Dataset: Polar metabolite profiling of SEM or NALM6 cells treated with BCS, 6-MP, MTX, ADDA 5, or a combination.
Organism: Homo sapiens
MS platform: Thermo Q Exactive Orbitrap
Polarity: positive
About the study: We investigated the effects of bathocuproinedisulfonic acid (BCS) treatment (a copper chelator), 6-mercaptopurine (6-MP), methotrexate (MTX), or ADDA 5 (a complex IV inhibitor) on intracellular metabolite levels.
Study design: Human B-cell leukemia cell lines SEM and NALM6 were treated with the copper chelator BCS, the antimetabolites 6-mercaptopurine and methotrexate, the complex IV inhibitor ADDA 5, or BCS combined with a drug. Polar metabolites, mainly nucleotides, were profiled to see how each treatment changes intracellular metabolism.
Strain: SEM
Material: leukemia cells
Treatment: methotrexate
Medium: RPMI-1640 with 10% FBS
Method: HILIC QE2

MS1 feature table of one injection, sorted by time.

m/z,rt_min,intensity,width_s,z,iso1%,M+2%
182.045,8.51,3.2e5,29,-,-,-
228.098,8.51,3.2e5,32,-,-,-
282.118,8.51,3.0e5,12,-,-,-
260.124,8.51,2.9e5,22,-,-,-
231.061,8.51,2.6e5,13,-,-,-
147.040,8.51,2.6e5,9,-,-,-
186.096,8.51,2.6e5,19,-,-,-
418.145,8.51,2.5e5,69,-,-,-
285.094,8.51,2.4e5,41,-,-,-
303.118,8.51,2.1e5,71,-,-,-
313.150,8.51,2.1e5,16,-,-,-
296.124,8.51,2.0e5,23,-,-,-
153.066,8.53,1.3e6,16,-,-,-
305.098,8.53,1.3e6,45,-,-,-
130.050,8.53,1.2e6,26,-,-,-
345.104,8.53,1.2e6,13,-,-,-
243.061,8.53,1.1e6,13,-,-,-
292.114,8.53,1.1e6,28,-,-,-
262.092,8.53,9.9e5,31,-,-,-
137.071,8.53,9.2e5,48,-,-,-
226.180,8.53,8.7e5,59,-,-,-
364.098,8.53,8.2e5,12,-,-,-
415.080,8.53,7.9e5,25,-,-,-
340.114,8.53,7.9e5,29,-,-,-
171.077,8.53,6.9e5,29,-,-,-
288.071,8.53,6.5e5,20,-,-,-
337.087,8.53,5.6e5,12,-,-,-
202.119,8.53,5.2e5,28,-,-,-
242.066,8.53,5.1e5,31,-,-,-
402.114,8.53,4.6e5,32,-,-,-
156.066,8.53,4.5e5,32,-,-,-
212.056,8.53,4.2e5,28,-,-,-
321.129,8.53,3.5e5,34,-,-,-
428.076,8.53,2.3e5,9,-,-,-
314.049,8.53,2.1e5,15,-,-,-
422.140,8.53,1.7e5,9,-,-,-
166.071,8.56,1.7e6,22,-,-,-
220.082,8.56,1.6e6,18,-,-,-
265.103,8.56,1.4e6,13,-,-,-
236.076,8.56,1.2e6,26,-,-,-
333.093,8.56,1.2e6,22,-,-,-
213.087,8.56,1.0e6,31,-,-,-
258.061,8.56,9.8e5,28,-,-,-
246.061,8.56,6.8e5,22,-,-,-
374.119,8.56,6.0e5,28,-,-,-
291.082,8.56,5.5e5,23,-,-,-
344.059,8.56,5.3e5,26,-,-,-
184.108,8.56,5.2e5,34,-,-,-
335.108,8.56,4.9e5,29,-,-,-
362.108,8.56,4.0e5,26,-,-,-
200.056,8.56,3.6e5,31,-,-,-
110.024,8.56,3.5e5,23,-,-,-
205.082,8.56,3.4e5,19,-,-,-
337.031,8.56,3.3e5,20,-,-,-
270.061,8.56,3.0e5,12,-,-,-
270.109,8.56,2.8e5,25,-,-,-
143.082,8.56,2.8e5,34,-,-,-
412.098,8.56,2.6e5,43,-,-,-
279.090,8.56,2.5e5,23,-,-,-
85.028,8.56,2.5e5,28,-,-,-
267.061,8.56,2.3e5,15,-,-,-
264.071,8.58,1.7e6,16,-,-,-
208.082,8.58,1.7e6,13,-,-,-
162.076,8.58,1.3e6,28,-,-,-
171.113,8.58,1.2e6,31,-,-,-
488.151,8.58,1.2e6,19,1,23,-
147.077,8.58,1.1e6,15,-,-,-
302.098,8.58,1.1e6,19,-,-,-
316.065,8.58,1.0e6,13,-,-,-
164.055,8.58,1.0e6,25,-,-,-
239.066,8.58,9.5e5,28,-,-,-
214.032,8.58,9.2e5,22,-,-,-
255.061,8.58,8.9e5,10,-,-,-
404.130,8.58,8.3e5,48,-,-,-
306.082,8.58,6.9e5,25,-,-,-
286.055,8.58,5.3e5,16,-,-,-
433.091,8.58,5.1e5,25,-,-,-
176.056,8.58,5.0e5,23,-,-,-
248.096,8.58,4.9e5,23,-,-,-
346.124,8.58,4.6e5,26,-,-,-
329.097,8.58,4.6e5,22,-,-,-
126.055,8.58,4.5e5,32,-,-,-
345.092,8.58,3.6e5,19,-,-,-
346.057,8.58,3.3e5,9,-,-,-
320.108,8.58,3.2e5,35,-,-,-
401.214,8.58,3.0e5,13,-,-,-
352.087,8.58,2.9e5,10,-,-,-
398.118,8.58,2.9e5,25,-,-,-
253.082,8.58,2.5e5,18,-,-,-
434.093,8.58,2.5e5,23,-,-,-
459.172,8.58,2.4e5,9,-,-,-
354.103,8.58,2.3e5,7,-,-,-
360.092,8.58,2.2e5,18,-,-,-
273.119,8.58,2.2e5,10,-,-,-
314.085,8.58,2.1e5,6,-,-,-
366.103,8.58,2.0e5,13,-,-,-
232.043,8.61,1.8e6,13,-,-,-
142.050,8.61,1.2e6,19,-,-,-
202.071,8.61,1.2e6,26,-,-,-
405.114,8.61,1.2e6,32,-,-,-
